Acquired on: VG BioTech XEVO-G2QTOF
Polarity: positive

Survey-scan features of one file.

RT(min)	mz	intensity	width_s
5.47	1185.429	7.2e2	2
5.47	535.235	6.6e2	2
5.47	301.217	6.0e2	1
5.47	450.238	1.4e3	3
5.47	299.165	1.3e3	1
5.47	1087.488	1.1e3	1
5.47	710.316	9.7e2	2
5.47	1124.509	8.7e2	1
5.47	1049.470	7.8e2	2
5.47	1192.523	6.4e2	1
5.47	1153.473	6.1e2	2
5.47	1023.530	5.5e2	1
5.47	768.399	5.4e2	1
5.47	171.088	5.5e2	2
5.47	1053.499	5.9e2	1
5.47	1184.490	5.9e2	1
5.47	1071.470	5.8e2	2
5.47	1192.970	5.5e2	1
5.48	1166.448	1.4e3	2
5.48	1105.494	1.1e3	1
5.48	1197.478	6.8e2	1
5.48	1184.450	1.7e3	2
5.48	1152.455	6.5e2	3
5.48	1162.494	6.3e2	2
5.48	151.071	5.5e2	1
5.48	468.254	1.9e3	1
5.48	1104.464	1.4e3	1
5.48	767.374	7.7e2	1
5.48	1192.467	6.4e2	1
5.48	1042.557	5.4e2	1
5.48	469.249	8.5e2	1
5.48	566.233	7.6e2	1
5.48	1049.434	5.9e2	1
5.48	1368.623	5.7e2	1
5.48	1183.475	1.9e3	1
5.48	548.272	5.8e2	1
5.49	593.312	1.6e3	1
5.49	529.188	1.2e3	4
5.49	435.256	7.8e2	1
5.49	1197.513	6.6e2	1
